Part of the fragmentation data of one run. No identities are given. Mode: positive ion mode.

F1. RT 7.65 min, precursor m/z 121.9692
83.055 ... 10 / 121.965 ... 100

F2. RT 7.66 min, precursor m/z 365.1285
90.977 ... 100 / 121.061 ... 10 / 148.010 ... 7 / 158.963 ... 42 / 163.007 ... 11
173.077 ... 8 / 175.999 ... 7 / 183.056 ... 8 / 184.894 ... 17 / 185.886 ... 9
198.987 ... 10 / 205.970 ... 10 / 209.049 ... 9 / 213.900 ... 7 / 213.975 ... 10
226.951 ... 82 / 227.045 ... 8 / 228.952 ... 8 / 230.976 ... 12 / 248.971 ... 15
252.875 ... 11 / 259.083 ... 8 / 279.162 ... 13 / 291.126 ... 14 / 293.908 ... 11
298.966 ... 24 / 318.844 ... 11 / 323.104 ... 11 / 348.003 ... 8 / 349.339 ... 9
359.826 ... 11 / 363.172 ... 11 / 363.207 ... 16 / 363.251 ... 13

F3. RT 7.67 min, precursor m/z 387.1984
80.945 ... 10 / 90.976 ... 5 / 104.002 ... 5 / 123.043 ... 6 / 124.089 ... 5
134.044 ... 6 / 137.056 ... 6 / 152.004 ... 5 / 162.995 ... 6 / 165.103 ... 6
177.116 ... 6 / 181.051 ... 6 / 184.103 ... 5 / 184.888 ... 10 / 191.012 ... 8
192.020 ... 10 / 193.088 ... 6 / 213.989 ... 6 / 216.930 ... 18 / 236.164 ... 6
238.099 ... 5 / 283.156 ... 6 / 285.126 ... 6 / 297.328 ... 5 / 300.802 ... 5
321.132 ... 9 / 324.973 ... 5 / 326.994 ... 6 / 341.187 ... 10 / 342.196 ... 5
381.028 ... 6 / 385.114 ... 6 / 385.165 ... 8 / 385.260 ... 28 / 385.289 ... 26
387.199 ... 100

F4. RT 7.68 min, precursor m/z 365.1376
90.976 ... 11 / 158.967 ... 15 / 161.017 ... 1 / 162.998 ... 2 / 168.035 ... 1
170.961 ... 1 / 173.984 ... 2 / 181.088 ... 2 / 183.068 ... 1 / 184.854 ... 2
184.895 ... 2 / 190.840 ... 2 / 199.001 ... 1 / 225.066 ... 1 / 226.950 ... 17
227.946 ... 3 / 230.991 ... 1 / 233.946 ... 1 / 253.916 ... 1 / 256.965 ... 1
265.104 ... 1 / 267.122 ... 2 / 281.106 ... 2 / 296.068 ... 2 / 296.986 ... 1
297.074 ... 2 / 298.911 ... 1 / 305.173 ... 3 / 306.192 ... 1 / 307.225 ... 3
316.959 ... 2 / 320.873 ... 1 / 322.970 ... 2 / 323.333 ... 1 / 363.269 ... 1
365.133 ... 100

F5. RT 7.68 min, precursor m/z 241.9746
80.950 ... 100 / 87.978 ... 80 / 107.057 ... 66 / 107.972 ... 80 / 133.974 ... 74
146.069 ... 46 / 158.094 ... 49 / 162.099 ... 74 / 163.145 ... 71 / 186.098 ... 69
195.975 ... 100 / 201.042 ... 66 / 201.064 ... 57 / 226.103 ... 91

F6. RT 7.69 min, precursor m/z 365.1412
90.977 ... 13 / 135.003 ... 3 / 158.966 ... 4 / 161.015 ... 2 / 163.075 ... 2
168.036 ... 3 / 170.005 ... 2 / 176.972 ... 2 / 182.896 ... 2 / 184.890 ... 4
185.883 ... 3 / 190.013 ... 1 / 192.083 ... 3 / 226.951 ... 22 / 227.957 ... 2
231.058 ... 3 / 252.879 ... 2 / 264.129 ... 2 / 277.138 ... 2 / 279.117 ... 2
280.978 ... 2 / 287.164 ... 2 / 293.132 ... 2 / 295.892 ... 2 / 299.929 ... 4
305.141 ... 2 / 307.115 ... 2 / 309.100 ... 1 / 361.792 ... 1 / 363.172 ... 4
363.253 ... 3 / 365.138 ... 100

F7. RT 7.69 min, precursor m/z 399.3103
97.099 ... 4 / 105.004 ... 4 / 117.003 ... 5 / 128.954 ... 4 / 142.949 ... 3
147.019 ... 7 / 148.008 ... 13 / 154.172 ... 6 / 175.036 ... 4 / 179.052 ... 6
183.063 ... 3 / 184.889 ... 8 / 185.889 ... 4 / 189.084 ... 3 / 190.018 ... 4
190.902 ... 4 / 211.042 ... 5 / 271.122 ... 4 / 273.116 ... 3 / 284.814 ... 3
297.152 ... 3 / 298.022 ... 5 / 302.821 ... 5 / 304.915 ... 4 / 311.175 ... 3
313.946 ... 4 / 327.206 ... 5 / 329.117 ... 3 / 331.188 ... 4 / 331.943 ... 4
333.177 ... 3 / 351.100 ... 4 / 352.809 ... 5 / 356.963 ... 4 / 380.299 ... 3
399.310 ... 100

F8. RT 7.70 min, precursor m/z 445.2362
80.949 ... 4 / 90.977 ... 12 / 103.862 ... 4 / 107.969 ... 4 / 147.017 ... 4
164.121 ... 3 / 195.968 ... 11 / 200.993 ... 3 / 208.893 ... 5 / 213.980 ... 6
233.940 ... 3 / 242.851 ... 3 / 242.925 ... 7 / 243.940 ... 7 / 257.775 ... 4
263.962 ... 7 / 277.029 ... 3 / 278.134 ... 4 / 278.927 ... 6 / 280.107 ... 4
313.026 ... 4 / 313.368 ... 4 / 321.130 ... 6 / 331.038 ... 5 / 331.944 ... 8
335.194 ... 5 / 337.065 ... 3 / 338.383 ... 4 / 378.039 ... 4 / 387.196 ... 4
400.238 ... 3 / 432.326 ... 4 / 443.095 ... 4 / 443.336 ... 62 / 443.704 ... 6
445.238 ... 100

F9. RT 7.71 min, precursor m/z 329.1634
83.086 ... 21 / 90.978 ... 100 / 91.017 ... 27 / 105.001 ... 11 / 105.034 ... 17
124.078 ... 15 / 148.092 ... 18 / 149.060 ... 19 / 158.083 ... 15 / 159.078 ... 13
159.190 ... 18 / 162.912 ... 24 / 176.039 ... 17 / 176.063 ... 14 / 184.879 ... 12
187.149 ... 13 / 191.071 ... 15 / 192.899 ... 13 / 197.057 ... 13 / 200.077 ... 17
203.054 ... 16 / 205.046 ... 16 / 207.124 ... 30 / 208.125 ... 11 / 255.130 ... 13
255.149 ... 16 / 259.117 ... 18 / 264.983 ... 15 / 268.124 ... 12 / 283.151 ... 38
284.013 ... 24 / 297.145 ... 23 / 327.102 ... 23 / 327.141 ... 12

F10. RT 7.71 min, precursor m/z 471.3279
82.950 ... 8 / 87.976 ... 9 / 105.002 ... 5 / 147.015 ... 11 / 155.007 ... 6
163.005 ... 5 / 168.041 ... 8 / 190.024 ... 6 / 191.014 ... 4 / 195.977 ... 8
218.877 ... 5 / 233.011 ... 5 / 234.011 ... 8 / 242.017 ... 5 / 254.104 ... 7
254.872 ... 8 / 259.006 ... 13 / 260.084 ... 5 / 266.851 ... 5 / 293.140 ... 6
295.899 ... 5 / 313.123 ... 6 / 332.945 ... 5 / 334.977 ... 6 / 337.102 ... 22
338.107 ... 7 / 343.016 ... 5 / 343.233 ... 5 / 359.042 ... 5 / 372.341 ... 7
401.013 ... 6 / 403.213 ... 6 / 431.336 ... 6 / 433.362 ... 5 / 469.243 ... 9
471.332 ... 100

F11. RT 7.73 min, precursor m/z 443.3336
87.043 ... 11 / 90.974 ... 7 / 137.061 ... 5 / 162.998 ... 6 / 170.030 ... 11
178.102 ... 6 / 179.076 ... 6 / 190.020 ... 8 / 193.985 ... 5 / 198.995 ... 6
202.010 ... 5 / 210.071 ... 6 / 216.922 ... 4 / 226.951 ... 19 / 228.958 ... 4
229.046 ... 7 / 263.965 ... 4 / 291.200 ... 4 / 293.209 ... 6 / 297.116 ... 5
311.146 ... 5 / 315.094 ... 6 / 319.164 ... 6 / 331.944 ... 6 / 343.150 ... 5
373.240 ... 6 / 383.204 ... 6 / 389.172 ... 10 / 399.234 ... 15 / 400.282 ... 6
426.283 ... 5 / 441.164 ... 6 / 441.193 ... 7 / 441.315 ... 8 / 441.358 ... 6
443.332 ... 100

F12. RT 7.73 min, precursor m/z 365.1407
87.976 ... 5 / 90.976 ... 11 / 102.069 ... 2 / 133.082 ... 3 / 137.059 ... 2
148.006 ... 2 / 157.086 ... 3 / 158.965 ... 16 / 161.013 ... 2 / 162.991 ... 2
169.079 ... 3 / 170.031 ... 3 / 171.021 ... 2 / 179.061 ... 2 / 181.081 ... 3
182.898 ... 2 / 184.885 ... 2 / 191.071 ... 2 / 198.994 ... 4 / 226.949 ... 4
233.955 ... 4 / 235.127 ... 3 / 237.108 ... 2 / 276.070 ... 2 / 283.124 ... 4
291.129 ... 2 / 305.096 ... 2 / 320.786 ... 2 / 320.858 ... 3 / 324.806 ... 2
346.100 ... 2 / 363.071 ... 2 / 363.174 ... 5 / 363.251 ... 4 / 365.137 ... 100

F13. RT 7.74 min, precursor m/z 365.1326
90.976 ... 14 / 117.074 ... 3 / 151.111 ... 3 / 153.100 ... 2 / 158.939 ... 2
158.963 ... 12 / 159.962 ... 2 / 161.018 ... 3 / 173.013 ... 2 / 181.081 ... 3
196.871 ... 3 / 226.952 ... 11 / 229.007 ... 3 / 231.064 ... 2 / 235.036 ... 2
235.103 ... 2 / 237.111 ... 5 / 238.107 ... 3 / 243.101 ... 5 / 246.939 ... 2
272.879 ... 3 / 279.118 ... 2 / 297.069 ... 2 / 297.103 ... 2 / 298.976 ... 4
320.989 ... 2 / 347.243 ... 2 / 360.077 ... 2 / 363.162 ... 2 / 363.215 ... 2
363.259 ... 3 / 365.137 ... 100

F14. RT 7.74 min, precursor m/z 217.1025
80.949 ... 10 / 82.945 ... 3 / 90.976 ... 10 / 131.059 ... 2 / 151.945 ... 2
158.963 ... 4 / 174.105 ... 3 / 175.121 ... 3 / 202.095 ... 4 / 217.104 ... 100

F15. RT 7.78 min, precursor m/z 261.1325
90.974 ... 10 / 91.982 ... 6 / 107.957 ... 7 / 112.019 ... 11 / 116.052 ... 6
126.028 ... 47 / 158.961 ... 6 / 160.094 ... 7 / 162.090 ... 8 / 177.016 ... 4
191.100 ... 7 / 202.132 ... 6 / 214.981 ... 4 / 215.123 ... 8 / 217.090 ... 9
218.991 ... 4 / 221.914 ... 5 / 222.859 ... 4 / 230.120 ... 6 / 233.903 ... 6
244.147 ... 8 / 261.130 ... 100

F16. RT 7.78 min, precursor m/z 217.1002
80.947 ... 100 / 90.977 ... 21 / 101.022 ... 12 / 132.067 ... 9 / 158.962 ... 9
160.038 ... 12 / 166.052 ... 10 / 173.109 ... 12 / 174.130 ... 8

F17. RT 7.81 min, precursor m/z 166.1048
81.042 ... 3 / 84.044 ... 11 / 107.062 ... 3 / 123.093 ... 6 / 124.087 ... 100
125.081 ... 14 / 126.094 ... 2 / 148.083 ... 3 / 149.050 ... 3 / 149.092 ... 4
150.067 ... 4

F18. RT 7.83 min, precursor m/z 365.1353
90.977 ... 12 / 129.989 ... 4 / 131.999 ... 2 / 135.079 ... 2 / 137.095 ... 1
149.014 ... 3 / 158.965 ... 3 / 162.013 ... 1 / 162.993 ... 4 / 181.072 ... 2
182.959 ... 2 / 191.014 ... 2 / 194.088 ... 2 / 203.093 ... 2 / 213.980 ... 2
222.016 ... 2 / 222.978 ... 3 / 226.949 ... 8 / 227.961 ... 3 / 231.066 ... 3
237.019 ... 2 / 252.128 ... 2 / 252.874 ... 3 / 298.877 ... 1 / 298.978 ... 2
305.108 ... 2 / 308.073 ... 2 / 317.886 ... 2 / 347.183 ... 2 / 363.057 ... 1
363.217 ... 3 / 365.137 ... 100

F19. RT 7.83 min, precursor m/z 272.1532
78.921 ... 10 / 124.090 ... 9 / 131.053 ... 6 / 132.105 ... 6 / 134.062 ... 5
135.001 ... 10 / 136.009 ... 5 / 148.086 ... 13 / 149.073 ... 6 / 161.093 ... 6
170.098 ... 4 / 175.091 ... 4 / 184.092 ... 7 / 185.204 ... 6 / 198.063 ... 7
203.035 ... 7 / 229.976 ... 6 / 230.142 ... 100 / 231.122 ... 22 / 232.147 ... 8
232.959 ... 6 / 235.292 ... 5 / 270.042 ... 5 / 270.231 ... 6 / 270.290 ... 20

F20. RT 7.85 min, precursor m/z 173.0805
101.070 ... 9 / 104.009 ... 6 / 130.057 ... 6 / 131.073 ... 8 / 133.073 ... 7
173.079 ... 100

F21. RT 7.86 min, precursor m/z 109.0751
108.080 ... 17 / 109.077 ... 100

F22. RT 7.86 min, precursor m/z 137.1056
81.067 ... 6 / 95.060 ... 5 / 110.069 ... 4 / 122.084 ... 4 / 137.106 ... 100

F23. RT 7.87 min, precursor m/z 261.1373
90.977 ... 100 / 124.085 ... 22 / 124.867 ... 34 / 126.022 ... 66 / 147.081 ... 31
162.090 ... 37 / 174.094 ... 34 / 206.118 ... 20 / 222.984 ... 18

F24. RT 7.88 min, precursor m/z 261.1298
90.977 ... 14 / 124.087 ... 9 / 126.027 ... 18 / 134.986 ... 5 / 148.957 ... 5
151.087 ... 5 / 158.966 ... 12 / 176.105 ... 6 / 220.126 ... 5 / 221.101 ... 5
238.876 ... 6 / 242.999 ... 7 / 261.129 ... 100

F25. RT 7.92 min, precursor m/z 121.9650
118.096 ... 4 / 121.967 ... 100

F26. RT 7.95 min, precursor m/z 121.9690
82.066 ... 6 / 121.966 ... 100

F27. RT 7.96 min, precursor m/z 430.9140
89.059 ... 3 / 90.977 ... 22 / 107.085 ... 4 / 132.985 ... 4 / 147.013 ... 4
158.836 ... 5 / 158.966 ... 20 / 159.166 ... 4 / 169.027 ... 5 / 170.030 ... 4
190.019 ... 3 / 191.014 ... 4 / 205.127 ... 3 / 226.952 ... 100 / 229.005 ... 4
230.105 ... 5 / 235.966 ... 3 / 259.005 ... 10 / 277.915 ... 4 / 286.985 ... 5
294.941 ... 4 / 296.983 ... 3 / 298.036 ... 4 / 320.968 ... 4 / 327.204 ... 4
356.202 ... 3 / 362.928 ... 6 / 365.198 ... 4 / 397.113 ... 3 / 413.236 ... 4
428.159 ... 4 / 428.240 ... 4 / 428.306 ... 7 / 429.227 ... 7 / 429.279 ... 22
429.347 ... 8

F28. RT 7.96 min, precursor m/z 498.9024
87.044 ... 14 / 90.976 ... 35 / 123.041 ... 12 / 133.084 ... 6 / 134.077 ... 10
151.989 ... 8 / 158.964 ... 24 / 159.965 ... 7 / 161.023 ... 9 / 170.026 ... 6
173.989 ... 11 / 193.113 ... 6 / 201.052 ... 8 / 202.892 ... 7 / 203.125 ... 7
204.061 ... 6 / 221.112 ... 7 / 226.952 ... 100 / 228.973 ... 6 / 231.105 ... 8
239.131 ... 7 / 252.875 ... 9 / 265.022 ... 8 / 270.963 ... 6 / 271.113 ... 8
294.937 ... 12 / 313.164 ... 11 / 317.877 ... 6 / 362.911 ... 11 / 381.899 ... 7
381.937 ... 7 / 382.899 ... 7 / 399.239 ... 7 / 443.168 ... 11 / 496.835 ... 6
497.097 ... 10

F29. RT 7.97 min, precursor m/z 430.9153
90.978 ... 19 / 158.964 ... 26 / 181.082 ... 5 / 184.885 ... 4 / 190.014 ... 4
216.929 ... 3 / 226.901 ... 6 / 226.951 ... 100 / 227.913 ... 3 / 227.956 ... 9
233.053 ... 3 / 236.095 ... 3 / 250.969 ... 3 / 259.093 ... 3 / 263.069 ... 3
296.158 ... 3 / 297.142 ... 3 / 310.347 ... 4 / 311.189 ... 4 / 311.297 ... 3
312.195 ... 5 / 315.926 ... 3 / 319.951 ... 3 / 323.911 ... 3 / 347.050 ... 3
362.917 ... 4 / 373.256 ... 3 / 375.152 ... 4 / 388.868 ... 3 / 428.220 ... 3
428.300 ... 14 / 428.338 ... 4 / 428.724 ... 3 / 429.203 ... 5 / 429.285 ... 31
429.373 ... 3

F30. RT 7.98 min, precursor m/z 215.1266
80.948 ... 100 / 90.976 ... 39 / 147.990 ... 14 / 148.016 ... 39 / 157.086 ... 19
174.993 ... 21 / 175.080 ... 20 / 175.122 ... 20 / 201.119 ... 13 / 207.951 ... 18

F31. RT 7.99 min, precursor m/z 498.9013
90.977 ... 21 / 93.053 ... 10 / 101.091 ... 9 / 105.003 ... 6 / 123.051 ... 9
133.083 ... 12 / 137.060 ... 9 / 149.021 ... 7 / 158.923 ... 11 / 158.964 ... 34
170.058 ... 10 / 185.890 ... 10 / 211.058 ... 6 / 226.951 ... 100 / 233.024 ... 8
251.159 ... 7 / 261.069 ... 9 / 294.937 ... 7 / 295.893 ... 7 / 317.875 ... 13
318.888 ... 7 / 330.159 ... 10 / 354.164 ... 7 / 362.921 ... 19 / 363.060 ... 10
387.081 ... 11 / 411.271 ... 8 / 423.190 ... 8 / 430.940 ... 7 / 440.027 ... 7
446.992 ... 10 / 457.275 ... 9 / 459.298 ... 10 / 495.813 ... 11 / 496.326 ... 13
497.274 ... 8

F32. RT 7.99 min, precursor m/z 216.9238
80.949 ... 100 / 82.943 ... 21 / 90.978 ... 63 / 134.078 ... 7 / 147.994 ... 11
148.935 ... 8 / 149.108 ... 9 / 158.965 ... 9 / 160.122 ... 13 / 176.117 ... 8
177.105 ... 12 / 184.059 ... 11 / 205.059 ... 11 / 215.113 ... 9

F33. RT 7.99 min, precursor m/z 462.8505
87.978 ... 22 / 90.977 ... 88 / 132.986 ... 7 / 140.071 ... 8 / 156.991 ... 9
158.964 ... 85 / 190.042 ... 6 / 191.009 ... 9 / 195.969 ... 11 / 196.969 ... 7
225.075 ... 7 / 226.952 ... 100 / 235.962 ... 16 / 241.975 ... 17 / 249.103 ... 8
263.952 ... 16 / 294.936 ... 8 / 298.969 ... 8 / 315.172 ... 8 / 325.130 ... 7
326.986 ... 9 / 328.844 ... 7 / 328.862 ... 8 / 331.942 ... 7 / 337.108 ... 10
346.962 ... 8 / 347.924 ... 9 / 368.949 ... 24 / 379.214 ... 10 / 393.880 ... 7
396.037 ... 8 / 414.946 ... 23 / 415.911 ... 7 / 415.964 ... 7 / 445.293 ... 7
461.199 ... 10

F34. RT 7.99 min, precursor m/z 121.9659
82.066 ... 12 / 98.953 ... 8 / 100.950 ... 7 / 121.968 ... 100

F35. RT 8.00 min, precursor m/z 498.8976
87.043 ... 9 / 90.975 ... 8 / 101.068 ... 6 / 120.984 ... 5 / 121.063 ... 5
149.023 ... 11 / 158.964 ... 33 / 164.952 ... 5 / 174.055 ... 5 / 184.892 ... 5
195.974 ... 6 / 203.133 ... 5 / 206.140 ... 6 / 218.922 ... 4 / 224.134 ... 6
226.952 ... 100 / 227.930 ... 5 / 254.061 ... 6 / 259.893 ... 6 / 266.976 ... 5
290.964 ... 5 / 295.890 ... 5 / 298.978 ... 7 / 317.884 ... 5 / 337.104 ... 7
357.097 ... 7 / 362.942 ... 14 / 363.109 ... 6 / 365.137 ... 9 / 385.022 ... 7
423.200 ... 8 / 430.922 ... 7 / 485.456 ... 5 / 496.241 ... 9 / 496.337 ... 10
497.237 ... 8

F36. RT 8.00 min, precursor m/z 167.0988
81.984 ... 4 / 83.060 ... 3 / 84.045 ... 5 / 85.046 ... 4 / 97.075 ... 3
108.000 ... 3 / 108.063 ... 3 / 123.071 ... 3 / 124.055 ... 3 / 124.087 ... 100
125.075 ... 9 / 126.088 ... 2 / 139.084 ... 3 / 149.085 ... 4 / 149.108 ... 3
150.063 ... 3 / 150.103 ... 3 / 150.996 ... 2 / 151.012 ... 3 / 167.098 ... 17

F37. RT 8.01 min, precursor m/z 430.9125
90.977 ... 41 / 107.964 ... 5 / 115.079 ... 5 / 120.985 ... 5 / 122.058 ... 6
158.964 ... 50 / 165.129 ... 5 / 167.082 ... 5 / 170.026 ... 9 / 179.107 ... 7
184.893 ... 4 / 213.917 ... 6 / 224.903 ... 5 / 226.952 ... 100 / 227.952 ... 5
228.955 ... 4 / 236.994 ... 6 / 278.900 ... 6 / 295.895 ... 6 / 297.139 ... 7
298.015 ... 7 / 328.920 ... 6 / 331.182 ... 5 / 362.173 ... 6 / 362.921 ... 6
363.179 ... 8 / 363.926 ... 4 / 367.079 ... 5 / 371.248 ... 4 / 411.291 ... 4
428.123 ... 6 / 428.250 ... 7 / 428.305 ... 18 / 429.246 ... 9 / 429.281 ... 32
429.321 ... 33

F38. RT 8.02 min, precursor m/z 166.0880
83.058 ... 3 / 84.045 ... 4 / 124.086 ... 100 / 125.072 ... 8 / 125.084 ... 8
138.104 ... 3 / 148.087 ... 10 / 149.089 ... 3

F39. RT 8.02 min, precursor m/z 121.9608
80.061 ... 6 / 83.060 ... 7 / 105.045 ... 8 / 107.059 ... 5 / 108.975 ... 5
121.965 ... 100

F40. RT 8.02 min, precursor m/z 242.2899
80.948 ... 46 / 90.939 ... 70 / 126.056 ... 49 / 133.082 ... 92 / 152.960 ... 49
158.973 ... 57 / 179.974 ... 51 / 184.102 ... 84 / 195.970 ... 65 / 197.014 ... 76
200.127 ... 100 / 202.130 ... 49 / 213.984 ... 46 / 236.998 ... 54

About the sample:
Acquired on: impact
Run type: blank
Method: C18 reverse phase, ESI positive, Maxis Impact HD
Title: Malawi Legume Study
Keywords: Stool, metabolomics
